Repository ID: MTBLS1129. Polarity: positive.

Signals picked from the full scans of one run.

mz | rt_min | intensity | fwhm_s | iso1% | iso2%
400.546 | 6.38 | 2.4e4 | 3 | 4 | -
472.359 | 6.38 | 1.4e4 | 4 | - | -
516.384 | 6.38 | 8.1e3 | 3 | 27 | -
531.266 | 6.38 | 5.6e3 | 4 | 22 | -
356.279 | 6.38 | 4.8e3 | 5 | 26 | -
383.278 | 6.38 | 2.3e4 | 4 | - | -
332.331 | 6.38 | 2.0e4 | 3 | 23 | -
428.334 | 6.38 | 1.3e4 | 4 | 23 | -
547.234 | 6.38 | 6.5e3 | 3 | 23 | -
435.309 | 6.38 | 5.5e3 | 3 | 55 | -
315.181 | 6.38 | 4.0e3 | 4 | - | -
123.040 | 6.39 | 8.8e3 | 7 | - | -
384.307 | 6.39 | 5.5e3 | 4 | 29 | -
465.258 | 6.39 | 5.3e3 | 4 | 24 | -
198.940 | 6.39 | 4.4e3 | 6 | - | -
405.470 | 6.39 | 3.4e3 | 3 | - | -
377.208 | 6.39 | 3.3e3 | 5 | 28 | -
97.992 | 6.39 | 2.5e4 | 7 | - | -
142.976 | 6.39 | 1.7e4 | 6 | - | -
255.945 | 6.39 | 1.0e4 | 5 | - | -
239.966 | 6.39 | 7.2e3 | 5 | - | -
277.216 | 6.39 | 7.0e3 | 3 | - | -
282.907 | 6.39 | 3.0e3 | 3 | - | -
84.960 | 6.40 | 1.9e4 | 6 | - | -
317.209 | 6.40 | 1.5e4 | 3 | - | -
167.012 | 6.40 | 1.0e4 | 6 | - | -
112.978 | 6.40 | 7.3e3 | 6 | - | -
184.985 | 6.40 | 4.2e3 | 6 | - | -
231.910 | 6.40 | 3.8e3 | 3 | - | -
160.986 | 6.40 | 3.4e3 | 6 | - | -
185.115 | 6.40 | 3.3e3 | 6 | - | -
217.104 | 6.40 | 3.1e3 | 4 | - | -
110.009 | 6.40 | 8.1e3 | 6 | - | -
232.927 | 6.40 | 4.8e3 | 5 | - | -
225.911 | 6.40 | 3.6e3 | 6 | - | -
156.041 | 6.40 | 3.4e3 | 8 | - | -
151.035 | 6.40 | 3.3e3 | 6 | - | -
124.087 | 6.41 | 2.7e4 | 6 | - | -
143.997 | 6.41 | 1.8e4 | 5 | - | -
128.019 | 6.41 | 8.5e3 | 6 | - | -
184.003 | 6.41 | 7.5e3 | 3 | - | -
272.933 | 6.41 | 5.8e3 | 4 | - | -
139.018 | 6.41 | 3.8e3 | 7 | - | -
158.961 | 6.41 | 3.3e3 | 7 | - | -
125.086 | 6.41 | 3.1e3 | 7 | - | -
169.047 | 6.41 | 3.1e3 | 6 | - | -
134.117 | 6.42 | 6.3e3 | 6 | - | -
279.096 | 6.43 | 8.4e3 | 4 | - | -
507.295 | 6.43 | 4.7e3 | 4 | 37 | -
581.253 | 6.43 | 5.6e3 | 1 | - | -
287.610 | 6.43 | 3.7e3 | 3 | - | -
258.130 | 6.43 | 3.6e3 | 5 | - | -
536.229 | 6.44 | 9.3e3 | 3 | - | -
278.604 | 6.44 | 8.9e3 | 3 | - | -
301.609 | 6.44 | 8.4e3 | 3 | 30 | -
268.633 | 6.44 | 6.0e3 | 2 | - | -
586.239 | 6.44 | 4.8e3 | 2 | - | -
538.228 | 6.44 | 4.1e3 | 4 | - | -
587.158 | 6.44 | 3.9e3 | 3 | 27 | -
564.260 | 6.44 | 3.8e3 | 2 | - | -
648.212 | 6.44 | 3.2e3 | 2 | 46 | -
459.246 | 6.44 | 1.7e4 | 3 | - | -
498.230 | 6.44 | 1.6e4 | 3 | - | -
251.642 | 6.44 | 1.4e4 | 2 | 38 | -
480.817 | 6.44 | 1.3e4 | 2 | 22 | -
308.294 | 6.44 | 1.3e4 | 3 | 22 | -
959.606 | 6.44 | 4.8e3 | 2 | 46 | -
629.312 | 6.45 | 2.3e4 | 3 | 21 | -
457.204 | 6.45 | 1.1e4 | 2 | - | -
470.380 | 6.45 | 6.3e3 | 3 | - | -
644.260 | 6.45 | 5.9e3 | 6 | - | -
778.926 | 6.45 | 4.4e3 | 2 | 90 | -
645.276 | 6.45 | 4.0e3 | 6 | - | -
475.412 | 6.45 | 3.2e3 | 3 | - | -
544.757 | 6.45 | 1.5e4 | 4 | - | -
512.316 | 6.45 | 1.3e4 | 3 | 65 | -
539.275 | 6.45 | 1.1e4 | 3 | 59 | -
531.286 | 6.45 | 5.6e3 | 3 | 49 | -
419.256 | 6.45 | 3.7e3 | 4 | - | -
528.363 | 6.46 | 2.0e4 | 5 | 20 | -
314.642 | 6.46 | 1.1e4 | 7 | - | -
323.134 | 6.46 | 8.6e3 | 6 | 39 | -
331.126 | 6.46 | 6.0e3 | 7 | - | -
628.290 | 6.46 | 4.7e3 | 6 | - | -
624.300 | 6.46 | 4.6e3 | 3 | - | -
508.752 | 6.46 | 4.5e3 | 2 | - | -
791.968 | 6.46 | 4.4e3 | 3 | 89 | -
368.352 | 6.46 | 4.2e3 | 5 | - | -
422.304 | 6.46 | 3.2e3 | 3 | - | -
289.654 | 6.46 | 2.0e4 | 3 | 27 | -
757.923 | 6.46 | 6.6e3 | 3 | 77 | -
331.620 | 6.46 | 5.9e3 | 7 | - | -
591.797 | 6.46 | 3.6e3 | 4 | - | -
939.565 | 6.46 | 3.2e3 | 3 | 56 | -
523.002 | 6.47 | 2.2e4 | 3 | - | -
955.543 | 6.47 | 1.9e4 | 3 | 40 | 13
273.166 | 6.47 | 1.9e4 | 4 | 53 | -
184.073 | 6.47 | 1.5e4 | 4 | - | -
526.887 | 6.47 | 1.1e4 | 3 | - | -
805.001 | 6.47 | 9.4e3 | 3 | 83 | -
550.315 | 6.47 | 9.2e3 | 3 | 39 | -
373.870 | 6.47 | 8.7e3 | 3 | 65 | -
280.959 | 6.47 | 6.8e3 | 3 | - | -
331.624 | 6.47 | 5.3e3 | 4 | - | -
507.285 | 6.47 | 4.9e3 | 4 | - | -
794.015 | 6.47 | 4.8e3 | 3 | 105 | -
470.288 | 6.47 | 4.3e3 | 1 | 63 | -
917.594 | 6.47 | 4.2e3 | 3 | 52 | -
497.752 | 6.47 | 3.8e3 | 2 | - | -
779.447 | 6.47 | 3.8e3 | 3 | - | -
998.084 | 6.47 | 3.4e3 | 3 | - | -
560.805 | 6.47 | 3.1e3 | 4 | - | -
801.997 | 6.47 | 2.6e4 | 3 | 87 | -
533.842 | 6.47 | 1.8e4 | 3 | - | -
533.342 | 6.47 | 1.5e4 | 3 | 37 | -
284.296 | 6.47 | 1.5e4 | 4 | 21 | -
420.287 | 6.47 | 1.3e4 | 4 | 22 | -
590.328 | 6.47 | 1.3e4 | 5 | 32 | 19
552.318 | 6.47 | 1.3e4 | 4 | 61 | -
518.774 | 6.47 | 1.0e4 | 4 | 13 | -
770.962 | 6.47 | 8.9e3 | 3 | 94 | -
282.652 | 6.47 | 8.6e3 | 5 | 28 | -
177.958 | 6.47 | 7.5e3 | 6 | - | -
239.633 | 6.47 | 7.3e3 | 3 | - | -
240.099 | 6.47 | 6.3e3 | 3 | - | -
550.814 | 6.47 | 4.1e3 | 2 | 94 | -
315.143 | 6.47 | 4.1e3 | 7 | 63 | -
844.489 | 6.47 | 3.9e3 | 4 | 96 | -
288.642 | 6.47 | 3.5e3 | 5 | - | -
501.296 | 6.47 | 3.2e3 | 3 | 51 | -
621.275 | 6.47 | 3.2e3 | 5 | - | -
387.195 | 6.47 | 3.2e3 | 5 | - | -
435.218 | 6.47 | 3.1e3 | 5 | - | -
491.311 | 6.48 | 2.1e4 | 3 | 64 | -
717.946 | 6.48 | 1.1e4 | 3 | 78 | -
510.285 | 6.48 | 9.8e3 | 3 | 56 | -
508.285 | 6.48 | 9.2e3 | 4 | - | -
759.973 | 6.48 | 7.6e3 | 3 | 35 | -
736.917 | 6.48 | 7.2e3 | 3 | 71 | -
290.640 | 6.48 | 6.9e3 | 4 | 34 | -
271.650 | 6.48 | 6.6e3 | 4 | - | -
981.611 | 6.48 | 6.0e3 | 3 | 64 | 32
477.780 | 6.48 | 5.9e3 | 4 | - | -
836.500 | 6.48 | 5.9e3 | 3 | 86 | -
251.152 | 6.48 | 5.0e3 | 2 | - | -
875.582 | 6.48 | 4.6e3 | 3 | 42 | -
583.812 | 6.48 | 4.4e3 | 5 | - | -
578.280 | 6.48 | 3.6e3 | 5 | - | -
288.138 | 6.48 | 3.5e3 | 2 | - | -
828.509 | 6.48 | 3.1e3 | 4 | 68 | -
913.527 | 6.48 | 1.3e4 | 4 | 42 | 14
417.237 | 6.48 | 1.1e4 | 4 | 21 | -
364.261 | 6.48 | 6.9e3 | 4 | 23 | -
562.311 | 6.48 | 6.9e3 | 5 | 30 | -
521.829 | 6.48 | 4.0e3 | 2 | - | -
728.929 | 6.48 | 3.6e3 | 3 | 103 | -
395.257 | 6.48 | 3.6e3 | 4 | - | -
372.346 | 6.48 | 3.4e3 | 4 | - | -
322.631 | 6.49 | 2.6e4 | 6 | - | -
456.218 | 6.49 | 1.7e4 | 4 | - | -
474.230 | 6.49 | 9.9e3 | 5 | - | -
426.570 | 6.49 | 7.1e3 | 3 | - | -
494.217 | 6.49 | 6.2e3 | 4 | 36 | 42
780.994 | 6.49 | 3.9e3 | 3 | 97 | -
476.749 | 6.49 | 3.4e3 | 4 | - | -
260.658 | 6.49 | 1.4e4 | 4 | - | -
539.241 | 6.49 | 5.5e3 | 3 | 29 | -
247.630 | 6.49 | 4.7e3 | 5 | - | -
480.566 | 6.50 | 2.4e4 | 2 | - | -
623.297 | 6.50 | 2.0e4 | 6 | 24 | -
522.250 | 6.50 | 1.5e4 | 4 | - | -
451.211 | 6.50 | 3.5e3 | 5 | - | -
506.273 | 6.50 | 8.6e3 | 4 | - | -
612.320 | 6.50 | 4.5e3 | 6 | - | -
544.234 | 6.50 | 3.0e3 | 3 | - | -
332.335 | 6.51 | 1.2e4 | 2 | - | -
321.210 | 6.51 | 1.1e4 | 1 | - | -
198.942 | 6.51 | 1.1e4 | 1 | - | -
151.035 | 6.51 | 5.8e3 | 11 | - | -
280.097 | 6.51 | 5.1e3 | 4 | - | -
564.297 | 6.52 | 8.6e3 | 3 | 25 | -
327.289 | 6.52 | 4.0e3 | 3 | - | -
301.622 | 6.52 | 3.8e3 | 3 | - | -
268.656 | 6.52 | 3.1e3 | 3 | - | -
548.369 | 6.52 | 1.2e4 | 3 | 27 | -
570.351 | 6.52 | 4.0e3 | 3 | - | -
594.350 | 6.53 | 1.2e4 | 3 | - | -
400.304 | 6.53 | 4.0e3 | 26 | 28 | -
305.663 | 6.53 | 6.8e3 | 4 | 35 | -
363.318 | 6.53 | 3.5e3 | 4 | - | -
300.991 | 6.54 | 7.3e3 | 4 | 15 | 13
468.305 | 6.54 | 9.8e3 | 4 | - | -
361.233 | 6.55 | 1.8e4 | 31 | - | -
533.388 | 6.55 | 9.9e3 | 8 | 17 | -
406.271 | 6.55 | 9.9e3 | 5 | 17 | -
468.310 | 6.55 | 9.3e3 | 5 | - | -
399.176 | 6.55 | 6.0e3 | 4 | 23 | -
301.140 | 6.55 | 5.5e3 | 5 | - | -
272.933 | 6.55 | 5.1e3 | 29 | - | -
125.082 | 6.55 | 3.1e3 | 2 | - | -
160.988 | 6.55 | 3.0e3 | 10 | - | -
355.069 | 6.56 | 3.2e3 | 3 | 37 | -
411.093 | 6.56 | 1.7e4 | 3 | - | -
412.091 | 6.56 | 5.4e3 | 2 | - | -
414.360 | 6.56 | 5.2e3 | 3 | - | -
371.098 | 6.56 | 3.6e3 | 3 | 37 | -
413.095 | 6.56 | 3.2e3 | 2 | 27 | -
275.155 | 6.56 | 3.0e3 | 5 | - | -
143.996 | 6.57 | 1.5e4 | 31 | - | -
594.307 | 6.57 | 3.5e3 | 3 | 35 | -
81.522 | 6.57 | 1.7e4 | 33 | - | -
167.012 | 6.57 | 1.0e4 | 31 | - | -
239.969 | 6.57 | 6.7e3 | 7 | - | -
625.390 | 6.57 | 4.9e3 | 22 | - | -
232.927 | 6.57 | 4.5e3 | 30 | - | -
274.656 | 6.58 | 1.1e4 | 6 | - | -
255.945 | 6.58 | 9.2e3 | 31 | - | -
110.009 | 6.58 | 9.0e3 | 31 | - | -
128.019 | 6.58 | 8.1e3 | 31 | - | -
184.003 | 6.58 | 6.9e3 | 21 | - | -
139.018 | 6.58 | 3.7e3 | 31 | - | -
239.966 | 6.58 | 6.2e3 | 5 | 20 | 24
217.107 | 6.58 | 3.6e3 | 8 | - | -
82.014 | 6.58 | 3.1e3 | 15 | - | -
283.261 | 6.59 | 2.7e4 | 3 | 18 | -
452.371 | 6.60 | 2.1e4 | 3 | 26 | 6
326.378 | 6.61 | 4.7e3 | 3 | 25 | -
512.306 | 6.61 | 3.8e3 | 3 | 60 | -
482.233 | 6.62 | 1.4e4 | 4 | - | -
520.233 | 6.62 | 6.7e3 | 4 | 43 | 50
464.703 | 6.63 | 2.4e4 | 3 | 5 | -
273.667 | 6.63 | 1.9e4 | 4 | 27 | -
292.300 | 6.63 | 1.3e4 | 4 | 22 | -
483.287 | 6.63 | 1.2e4 | 3 | 58 | -
243.644 | 6.63 | 9.6e3 | 4 | 24 | -
565.253 | 6.63 | 7.5e3 | 4 | 22 | -
441.208 | 6.63 | 6.6e3 | 4 | 23 | -
464.814 | 6.63 | 5.8e3 | 2 | - | -
310.308 | 6.63 | 4.9e3 | 4 | 22 | -
592.326 | 6.63 | 4.0e3 | 4 | - | -
965.557 | 6.63 | 3.7e3 | 3 | 49 | -
518.322 | 6.63 | 3.4e3 | 3 | - | -
270.609 | 6.63 | 9.0e3 | 4 | - | -
443.250 | 6.63 | 8.5e3 | 3 | - | -
780.516 | 6.63 | 5.1e3 | 2 | - | -
446.301 | 6.63 | 3.9e3 | 5 | - | -
258.130 | 6.63 | 3.8e3 | 11 | - | -
505.319 | 6.63 | 3.5e3 | 3 | 58 | -
528.341 | 6.64 | 1.4e4 | 3 | 22 | -
525.313 | 6.64 | 5.4e3 | 3 | 60 | -
586.326 | 6.64 | 4.1e3 | 3 | - | -
782.558 | 6.64 | 3.9e3 | 4 | 39 | -
414.356 | 6.64 | 2.1e4 | 3 | 23 | -
632.320 | 6.64 | 6.8e3 | 4 | 36 | -
548.608 | 6.64 | 4.6e3 | 3 | - | -
335.639 | 6.64 | 3.6e3 | 4 | 39 | -
485.279 | 6.64 | 3.2e3 | 3 | 55 | -
272.659 | 6.65 | 1.3e4 | 4 | 30 | -
253.629 | 6.65 | 8.7e3 | 3 | - | -
358.366 | 6.65 | 5.7e3 | 3 | 20 | -
285.674 | 6.65 | 3.3e3 | 2 | - | -
450.294 | 6.65 | 1.2e4 | 4 | 18 | -
463.211 | 6.65 | 4.4e3 | 3 | - | -
490.287 | 6.66 | 1.1e4 | 3 | 24 | -
375.249 | 6.66 | 1.2e4 | 3 | - | -
297.240 | 6.66 | 3.6e3 | 7 | - | -
736.478 | 6.67 | 7.4e3 | 4 | 36 | -
473.262 | 6.67 | 4.0e3 | 4 | - | -
430.388 | 6.67 | 3.3e3 | 10 | 33 | -
492.345 | 6.67 | 4.8e3 | 4 | - | -
529.330 | 6.67 | 3.5e3 | 2 | 64 | -
510.585 | 6.68 | 2.7e4 | 3 | - | -
736.486 | 6.68 | 6.4e3 | 4 | 41 | -
611.297 | 6.68 | 5.2e3 | 3 | 41 | -
308.642 | 6.68 | 3.0e3 | 4 | 41 | -
594.305 | 6.68 | 2.0e4 | 3 | 26 | -
316.632 | 6.68 | 7.8e3 | 4 | 31 | -
766.525 | 6.69 | 5.0e3 | 5 | 40 | -
722.502 | 6.70 | 7.8e3 | 4 | 43 | 13
692.457 | 6.70 | 7.0e3 | 4 | 33 | 9
151.096 | 6.70 | 8.0e3 | 3 | - | -
394.350 | 6.70 | 5.5e3 | 4 | - | -
366.320 | 6.70 | 3.1e3 | 4 | 28 | -
350.325 | 6.71 | 2.1e4 | 4 | 18 | -
343.224 | 6.71 | 7.8e3 | 4 | 23 | -
270.605 | 6.72 | 3.9e3 | 2 | - | -
678.476 | 6.73 | 1.1e4 | 4 | 30 | 9
228.233 | 6.73 | 8.3e3 | 4 | - | -
239.966 | 6.73 | 5.7e3 | 5 | - | -
443.251 | 6.73 | 3.7e3 | 3 | - | -
293.611 | 6.73 | 3.5e3 | 3 | 32 | -
648.430 | 6.74 | 5.6e3 | 4 | 33 | -
61.008 | 6.74 | 5.2e3 | 33 | - | -
634.450 | 6.74 | 1.3e4 | 4 | 30 | 10
490.260 | 6.74 | 6.2e3 | 3 | 21 | -
635.451 | 6.74 | 4.2e3 | 3 | 31 | -
447.218 | 6.74 | 3.5e3 | 5 | 26 | -
494.358 | 6.75 | 1.6e4 | 4 | 24 | -
474.293 | 6.75 | 8.9e3 | 5 | - | -
245.635 | 6.75 | 8.6e3 | 2 | 26 | -
272.659 | 6.75 | 3.1e3 | 5 | - | -
158.028 | 6.75 | 1.8e4 | 89 | - | -
595.379 | 6.75 | 3.1e3 | 4 | - | -
217.107 | 6.76 | 5.2e3 | 3 | - | -
255.942 | 6.76 | 8.1e3 | 3 | - | -
426.357 | 6.76 | 3.9e3 | 4 | - | -
282.907 | 6.76 | 3.1e3 | 14 | - | -
590.425 | 6.77 | 1.4e4 | 4 | 31 | -
604.405 | 6.77 | 4.6e3 | 4 | 39 | -
273.914 | 6.77 | 3.0e3 | 5 | - | -
546.398 | 6.78 | 1.2e4 | 5 | 30 | -
394.366 | 6.78 | 6.2e3 | 3 | 25 | -
349.272 | 6.79 | 6.2e3 | 3 | 26 | -
507.267 | 6.79 | 5.7e3 | 5 | - | -
551.354 | 6.79 | 3.2e3 | 5 | 38 | -
313.273 | 6.79 | 8.5e3 | 6 | 22 | -
512.309 | 6.79 | 5.1e3 | 4 | 23 | -
264.640 | 6.79 | 3.3e3 | 3 | 33 | -
485.232 | 6.79 | 3.1e3 | 4 | - | -
491.328 | 6.80 | 1.1e4 | 3 | 18 | -
523.234 | 6.80 | 6.4e3 | 6 | 26 | -
239.966 | 6.80 | 6.2e3 | 4 | - | -
142.977 | 6.80 | 1.6e4 | 31 | - | -
560.381 | 6.80 | 4.5e3 | 4 | 28 | -
534.390 | 6.80 | 3.6e3 | 7 | 25 | -
502.374 | 6.81 | 8.1e3 | 5 | 26 | -
463.300 | 6.81 | 5.6e3 | 5 | - | -
287.661 | 6.81 | 3.1e3 | 5 | - | -
536.370 | 6.81 | 1.9e4 | 5 | - | -
537.345 | 6.81 | 8.2e3 | 5 | - | -
169.047 | 6.81 | 3.4e3 | 30 | - | -
239.969 | 6.82 | 6.6e3 | 4 | - | -
413.270 | 6.82 | 3.3e3 | 7 | - | -
533.387 | 6.83 | 8.6e3 | 19 | - | -
282.903 | 6.83 | 3.1e3 | 6 | - | -
375.249 | 6.83 | 6.8e3 | 6 | - | -
419.274 | 6.83 | 6.4e3 | 5 | 25 | -
458.344 | 6.83 | 4.2e3 | 5 | 24 | -
356.351 | 6.84 | 4.3e3 | 3 | 25 | -
301.076 | 6.84 | 3.6e3 | 25 | - | -
474.293 | 6.85 | 2.5e4 | 3 | 20 | -
245.635 | 6.85 | 1.6e4 | 3 | 25 | -
280.297 | 6.85 | 4.5e3 | 4 | - | -
472.397 | 6.85 | 3.4e3 | 2 | 29 | -
490.261 | 6.85 | 1.4e4 | 2 | - | -
452.528 | 6.85 | 1.0e4 | 3 | - | -
574.387 | 6.85 | 8.2e3 | 3 | - | -
447.215 | 6.85 | 6.9e3 | 3 | 21 | -
470.233 | 6.85 | 3.2e3 | 3 | - | -
360.361 | 6.86 | 7.6e3 | 3 | 27 | -
280.300 | 6.86 | 4.6e3 | 4 | 24 | -
516.349 | 6.86 | 4.2e3 | 5 | 29 | -
494.358 | 6.87 | 1.6e4 | 3 | 26 | -
496.370 | 6.87 | 4.9e3 | 3 | - | -
324.289 | 6.87 | 3.8e3 | 4 | 23 | -
450.353 | 6.87 | 2.0e4 | 3 | 23 | -
477.225 | 6.87 | 6.1e3 | 2 | - | -
428.584 | 6.88 | 2.4e4 | 2 | - | -
520.273 | 6.88 | 1.3e4 | 3 | 21 | -
477.230 | 6.88 | 6.3e3 | 4 | - | -
480.306 | 6.88 | 3.4e3 | 4 | - | -
504.307 | 6.88 | 2.7e4 | 3 | 19 | -
261.140 | 6.88 | 6.0e3 | 2 | - | -
566.276 | 6.88 | 3.3e3 | 3 | 38 | -
431.255 | 6.90 | 1.1e4 | 7 | 22 | -
562.325 | 6.90 | 6.2e3 | 3 | 30 | -
337.271 | 6.90 | 4.6e3 | 12 | - | -
290.665 | 6.90 | 4.4e3 | 4 | - | -
631.328 | 6.90 | 4.3e3 | 3 | 32 | -
524.602 | 6.91 | 2.1e4 | 3 | - | -
608.322 | 6.91 | 1.9e4 | 3 | 30 | 8
282.164 | 6.91 | 1.3e4 | 4 | - | -
184.073 | 6.91 | 8.7e3 | 3 | - | -
323.639 | 6.91 | 7.0e3 | 4 | 35 | -
490.328 | 6.91 | 6.4e3 | 3 | - | -
506.362 | 6.91 | 4.9e3 | 4 | - | -
592.346 | 6.91 | 3.1e3 | 3 | 47 | -
364.250 | 6.91 | 3.1e3 | 4 | - | -
543.341 | 6.91 | 3.1e3 | 3 | 65 | -
487.211 | 6.91 | 7.8e3 | 7 | - | -
471.246 | 6.91 | 7.5e3 | 7 | - | -
625.308 | 6.91 | 5.2e3 | 2 | - | -
240.099 | 6.91 | 4.4e3 | 4 | - | -
244.110 | 6.91 | 3.9e3 | 3 | 25 | -
115.964 | 6.94 | 4.7e3 | 64 | - | -
217.107 | 6.95 | 5.9e3 | 3 | - | -
437.194 | 6.95 | 3.1e3 | 27 | - | -
312.363 | 6.95 | 8.0e3 | 3 | - | -
337.105 | 6.96 | 3.6e3 | 31 | 26 | -
239.966 | 6.96 | 5.5e3 | 7 | - | -
400.378 | 6.96 | 4.4e3 | 3 | 28 | -
185.115 | 6.96 | 3.9e3 | 30 | - | -
273.917 | 6.96 | 3.6e3 | 3 | - | -
586.386 | 6.96 | 3.3e3 | 3 | - | -
309.204 | 6.97 | 8.6e3 | 3 | 16 | -
625.389 | 6.97 | 5.0e3 | 5 | - | -
413.269 | 6.97 | 4.1e3 | 4 | - | -
526.314 | 6.97 | 3.3e3 | 2 | 27 | -
478.328 | 6.97 | 7.3e3 | 4 | 24 | -
225.911 | 6.97 | 6.9e3 | 30 | 15 | -
